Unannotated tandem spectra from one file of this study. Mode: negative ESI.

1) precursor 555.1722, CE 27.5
[55.0176,5],[59.0125,9],[71.0125,2],[75.0075,44],[103.0026,3],[129.0184,12],[147.0289,4],[165.0396,100],[166.0432,3],[189.0545,3],[207.0506,3],[230.0947,4],[259.1337,16],[555.1694,2]

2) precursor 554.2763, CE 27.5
[59.0126,8],[61.9870,2],[70.8997,2],[71.0126,15],[88.0392,82],[114.0185,2],[115.0026,18],[125.0234,2],[132.0293,22],[147.0804,2],[165.0913,2],[187.1121,3],[213.1279,2],[213.1642,2],[226.1360,3],[239.1440,2],[328.1917,8],[332.2136,3],[347.2381,4],[365.2486,3],[439.2504,5],[480.2777,5],[524.2668,5],[554.2759,100]

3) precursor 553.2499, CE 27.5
[55.0175,2],[57.0333,5],[59.0125,12],[69.0332,1],[71.0126,20],[72.9919,5],[73.0282,2],[75.0075,25],[83.0125,3],[85.0283,29],[87.0075,8],[87.0439,33],[89.0233,3],[95.0126,3],[99.0075,8],[101.0234,3],[103.0023,1],[113.0233,23],[115.0024,2],[117.0181,2],[119.0490,1],[125.0235,3],[137.0232,1],[157.0133,1],[163.0387,1],[175.0240,4],[465.1955,2],[553.2499,100]

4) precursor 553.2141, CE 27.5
[55.0177,3],[57.0333,6],[59.0125,35],[71.0126,28],[72.9918,5],[73.0283,4],[75.0074,33],[83.0128,4],[85.0282,34],[87.0076,9],[89.0232,4],[95.0129,3],[99.0075,12],[101.0230,7],[103.0022,2],[111.0077,2],[113.0233,36],[115.0027,3],[125.0232,5],[165.0547,2],[169.0136,2],[175.0245,5],[291.1822,3],[405.2122,4],[509.2236,100],[510.2282,14]

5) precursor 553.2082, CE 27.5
[57.0333,12],[59.0125,16],[71.0125,7],[83.0126,7],[85.0283,7],[97.0282,5],[109.0284,20],[123.0440,12],[125.0234,50],[137.0234,30],[145.0287,11],[149.0234,8],[151.0392,9],[159.0440,7],[161.0597,8],[165.0186,8],[169.0131,9],[187.0393,8],[203.0708,16],[205.0497,7],[237.1499,6],[245.0814,22],[253.0501,5],[271.0608,18],[281.1391,15],[289.0717,100],[290.0750,9],[509.2180,8]

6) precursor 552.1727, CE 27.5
[58.0285,19],[59.0126,15],[71.0126,22],[85.0282,10],[87.0074,3],[88.0392,100],[113.0233,4],[114.0188,15],[115.0027,29],[125.0232,5],[130.0503,30],[132.0292,32],[149.0237,6],[150.0320,14],[151.0028,7],[164.0474,5],[165.0547,21],[166.0267,18],[174.0399,27],[179.0704,7],[181.0498,38],[195.0658,5],[229.0501,6],[267.0739,4],[436.1631,5],[437.1455,9],[438.1503,3],[552.1719,50]

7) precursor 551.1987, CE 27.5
[57.0333,11],[59.0126,90],[71.0126,56],[72.9920,9],[73.0283,7],[75.0075,61],[83.0126,6],[85.0283,58],[87.0075,17],[89.0233,21],[95.0129,6],[99.0077,19],[101.0234,14],[109.0283,7],[113.0234,52],[115.0028,5],[119.0343,7],[125.0233,9],[129.0185,5],[183.1385,10],[217.1443,10],[227.1283,7],[287.0935,9],[295.1091,19],[379.1966,14],[507.2090,100],[507.2782,6],[508.2125,13]

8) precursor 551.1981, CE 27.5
[57.0332,7],[59.0125,54],[71.0126,35],[72.9918,6],[73.0282,16],[75.0075,33],[83.0126,4],[85.0282,51],[87.0075,11],[89.0233,5],[95.0126,4],[99.0077,17],[101.0231,12],[113.0234,40],[114.9330,5],[115.0029,3],[125.0235,4],[131.0340,3],[139.0022,3],[151.0390,4],[167.0342,4],[175.0239,5],[209.0813,4],[289.1655,4],[389.1237,5],[403.1964,3],[507.2083,100],[508.2125,13]

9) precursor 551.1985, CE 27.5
[55.0177,3],[57.0332,10],[59.0125,54],[71.0126,41],[72.9917,8],[73.0282,10],[75.0075,52],[83.0126,8],[85.0282,55],[87.0076,13],[89.0232,6],[95.0125,7],[99.0076,19],[101.0232,14],[111.0078,3],[113.0234,53],[115.0026,5],[117.0185,3],[125.0232,5],[129.0182,5],[161.0444,3],[175.0243,8],[193.0348,9],[235.0453,3],[289.1662,3],[403.1967,4],[507.2082,100],[508.2108,11]

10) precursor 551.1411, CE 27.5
[59.0126,39],[69.0332,7],[71.0126,21],[75.0075,13],[83.0127,7],[85.0283,22],[87.0076,6],[95.0128,7],[99.0075,7],[101.0234,7],[113.0235,10],[121.0281,7],[123.0076,12],[124.0157,33],[125.0235,82],[137.0237,8],[149.0233,8],[149.9952,43],[150.0315,14],[165.0553,15],[168.0057,67],[169.0134,13],[195.0649,8],[337.1082,6],[447.1923,9],[473.1610,6],[503.1711,12],[551.1420,100]

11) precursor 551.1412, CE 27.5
[59.0125,5],[69.0331,2],[71.0126,3],[85.0283,3],[97.0284,2],[123.0078,3],[124.0156,5],[125.0234,78],[126.0270,2],[168.0057,8],[169.0134,100],[170.0170,4],[313.0565,3],[349.1861,3],[551.1407,36]

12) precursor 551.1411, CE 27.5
[59.0126,39],[69.0332,7],[71.0126,21],[75.0075,13],[83.0127,7],[85.0283,22],[87.0076,6],[95.0128,7],[99.0075,7],[101.0234,7],[113.0235,10],[121.0281,7],[123.0076,12],[124.0157,33],[125.0235,82],[137.0237,8],[149.0233,8],[149.9952,43],[150.0315,14],[165.0553,15],[168.0057,67],[169.0134,13],[195.0649,8],[337.1082,6],[447.1923,9],[473.1610,6],[503.1711,12],[551.1420,100]

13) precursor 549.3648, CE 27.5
[58.0642,4],[59.0125,100],[71.0125,60],[73.0282,16],[78.9576,6],[83.0126,9],[85.0283,20],[89.0232,11],[96.9586,5],[99.0079,5],[101.0232,30],[113.0231,25],[121.0286,7],[121.9150,6],[152.9941,7],[159.0300,6],[161.0444,41],[227.9916,5],[229.9793,7],[269.0749,5],[327.2907,11],[328.2895,5],[356.9631,5],[389.1661,5],[389.2406,5],[420.0327,5],[489.3418,31],[490.3426,7]

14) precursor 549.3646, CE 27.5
[59.0125,100],[71.0126,19],[72.9916,2],[89.0232,31],[101.0234,10],[113.0233,10],[119.0339,11],[121.0285,4],[143.0338,3],[161.0441,3],[179.0555,9],[196.8936,2],[334.0740,2]

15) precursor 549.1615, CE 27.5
[57.0332,20],[59.0125,100],[71.0126,48],[73.0284,12],[75.0074,23],[85.0282,38],[87.0074,12],[89.0230,25],[99.0075,12],[101.0232,31],[109.0285,11],[113.0234,24],[121.0280,14],[125.0235,41],[137.0235,19],[150.0312,12],[169.0134,16],[187.0390,13],[191.0553,61],[195.0657,18],[255.0662,21],[257.0815,15],[271.0610,25],[286.0836,25],[300.0279,12],[301.1080,90],[445.1129,11],[505.2645,14]

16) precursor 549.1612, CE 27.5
[59.0126,68],[71.0125,32],[75.0074,10],[83.0126,7],[85.0237,8],[85.0281,39],[87.0072,10],[89.0231,20],[99.0073,9],[101.0233,10],[109.0286,8],[113.0229,17],[119.0493,8],[125.0234,30],[137.0235,14],[150.0308,9],[161.0234,12],[169.0131,10],[191.0554,36],[195.0654,14],[255.0662,23],[269.0447,8],[271.0610,29],[286.0843,24],[301.1081,100],[302.1105,9],[327.9855,10],[486.0547,7]

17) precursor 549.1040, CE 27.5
[121.0285,100],[122.0318,3],[165.0185,55],[166.0219,2],[181.0651,2],[197.0603,2],[417.0987,2],[549.1038,20]

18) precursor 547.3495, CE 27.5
[59.0125,100],[71.0126,15],[73.0282,4],[83.0125,3],[85.0282,9],[89.0232,3],[99.0078,3],[101.0232,9],[113.0233,10],[125.0237,2],[143.0341,3],[161.0446,5],[343.2857,3],[487.3274,20],[488.3293,3],[505.3374,14]

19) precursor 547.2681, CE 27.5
[57.0332,5],[59.0125,50],[61.9870,17],[71.0127,16],[72.9918,4],[78.9577,8],[85.0283,31],[89.0229,8],[99.0074,4],[101.0233,15],[113.0233,11],[119.0341,5],[125.0235,7],[137.0231,6],[152.9951,5],[161.0443,7],[191.0186,8],[197.1172,6],[209.1168,5],[211.1339,17],[217.0123,8],[253.0920,33],[293.2115,8],[311.2228,100],[311.2583,6],[312.2270,9],[487.3258,9],[547.2720,6]

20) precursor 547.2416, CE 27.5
[55.0175,2],[57.0332,6],[59.0125,25],[71.0126,31],[72.9919,6],[73.0282,3],[75.0075,31],[83.0126,5],[85.0283,40],[87.0075,9],[89.0232,8],[95.0125,3],[97.0284,2],[99.0076,10],[101.0232,8],[111.0077,5],[113.0233,28],[115.0027,4],[117.0181,2],[119.0338,2],[129.0183,3],[131.0340,4],[173.0448,7],[175.0240,6],[191.0551,2],[205.0346,4],[223.0456,20],[547.2399,100]

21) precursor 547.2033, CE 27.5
[59.0125,96],[67.0176,4],[68.9969,6],[71.0125,23],[73.0282,4],[83.0125,20],[85.0282,24],[87.0076,6],[89.0232,9],[96.9591,4],[99.0077,4],[101.0232,5],[111.0078,4],[113.0232,20],[121.0284,8],[122.0363,5],[123.0442,6],[125.0236,5],[135.1168,16],[179.1069,94],[263.0773,29],[281.0877,14],[343.1186,58],[344.1228,5],[443.1919,100],[444.1959,13],[487.1805,23],[547.1989,34]

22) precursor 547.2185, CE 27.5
[59.0125,63],[71.0125,25],[73.0282,20],[83.0126,7],[85.0283,5],[89.0231,8],[101.0232,24],[113.0232,13],[119.0338,3],[125.0234,2],[131.0339,2],[143.0345,2],[148.0520,100],[149.0444,3],[149.0556,3],[161.0445,8],[163.0756,54],[164.0792,2],[179.0707,3],[309.2068,2],[310.2102,4],[311.2139,2],[487.3254,6],[505.3375,6]

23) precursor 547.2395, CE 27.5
[55.0176,1],[57.0332,5],[58.0046,1],[59.0125,12],[71.0125,25],[72.9918,5],[73.0281,4],[75.0074,26],[83.0125,3],[85.0282,30],[87.0074,7],[89.0231,4],[95.0126,3],[96.9590,2],[97.0281,1],[99.0075,9],[101.0232,7],[111.0076,1],[113.0232,27],[115.0025,2],[117.0182,2],[125.0234,1],[129.0181,1],[161.0444,2],[175.0241,3],[209.1540,2],[371.2065,1],[547.2393,100]

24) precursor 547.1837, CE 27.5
[59.0125,9],[71.0126,6],[81.0333,7],[85.0284,3],[89.0232,6],[101.0232,5],[113.0235,3],[123.0806,4],[125.0235,8],[125.0598,5],[149.0446,4],[165.0913,33],[197.1176,3],[198.1216,2],[209.0814,100],[210.0847,6],[217.0138,2],[223.0972,3],[233.0815,20],[251.0924,8],[253.0922,3],[309.2071,2],[310.2108,4],[311.2177,3],[547.1825,9]

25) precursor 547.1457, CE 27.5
[57.0332,5],[59.0125,38],[71.0126,20],[75.0076,15],[83.0126,4],[85.0282,23],[87.0074,7],[89.0232,6],[99.0075,6],[101.0231,7],[113.0234,22],[123.0077,5],[123.0440,6],[125.0236,12],[145.0276,4],[167.0341,11],[241.0500,6],[268.0373,4],[269.0456,75],[270.0490,6],[283.0604,7],[284.0692,61],[285.0721,4],[299.0926,100],[300.0966,9],[311.0190,4],[385.1276,7],[503.1558,4]

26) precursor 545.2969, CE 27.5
[59.0125,59],[61.9866,7],[71.0126,17],[78.9579,15],[85.0283,15],[89.0233,13],[96.9590,22],[101.0232,14],[111.0804,13],[152.9948,6],[161.0453,5],[197.1174,9],[209.1187,6],[253.0930,23],[291.1967,100],[292.2012,10],[309.2064,30],[340.1002,6],[355.1223,5],[447.1387,6]

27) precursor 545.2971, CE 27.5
[57.0332,6],[59.0126,40],[61.9871,7],[71.0125,27],[72.9918,9],[75.0076,20],[78.9578,6],[85.0282,45],[87.0078,6],[89.0232,16],[95.0128,7],[99.0074,10],[101.0235,9],[111.0804,6],[113.0233,35],[145.0285,8],[171.1018,5],[191.0189,8],[195.1385,16],[209.0300,6],[249.0610,5],[253.0924,13],[277.2161,9],[283.1341,10],[291.1974,50],[295.2276,36],[309.2072,14],[545.2964,100]

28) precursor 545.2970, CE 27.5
[59.0126,21],[70.9069,2],[71.0126,16],[73.0282,4],[83.0125,2],[85.0282,4],[89.0232,12],[101.0233,15],[111.0804,19],[113.0233,8],[119.0340,3],[161.0448,8],[169.1226,7],[179.0555,2],[197.1177,93],[198.1211,5],[199.1328,5],[211.1334,10],[227.1285,2],[253.0926,51],[254.0962,2],[263.2020,5],[265.1817,2],[291.1967,32],[292.2005,2],[309.2070,100],[310.2111,10],[545.2968,6]

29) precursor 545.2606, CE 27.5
[59.0125,100],[71.0125,33],[72.9918,2],[73.0282,13],[83.0126,3],[85.0282,9],[89.0231,32],[95.0126,3],[99.0076,19],[101.0232,20],[113.0232,15],[119.0339,10],[125.0234,3],[131.0341,3],[143.0337,3],[149.0446,7],[161.0448,5],[165.1277,3],[179.0553,4],[191.0553,7],[203.0554,2],[353.1956,2],[371.2071,9],[413.2179,5],[503.2495,31],[504.2548,4],[545.2599,61]

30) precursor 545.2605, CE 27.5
[55.0176,2],[57.0332,5],[59.0125,100],[71.0125,38],[73.0282,15],[83.0126,5],[85.0282,19],[89.0232,13],[95.0127,3],[99.0075,12],[101.0232,27],[113.0233,19],[119.0339,2],[125.0233,4],[131.0343,2],[143.0341,3],[159.0290,3],[161.0446,10],[209.1539,10],[353.1967,8],[371.2071,23],[413.2177,10],[485.2376,2],[503.2497,36],[504.2536,4],[545.2603,67]

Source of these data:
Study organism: Indigofera bungeana
Mass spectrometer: Q Exactive
Title: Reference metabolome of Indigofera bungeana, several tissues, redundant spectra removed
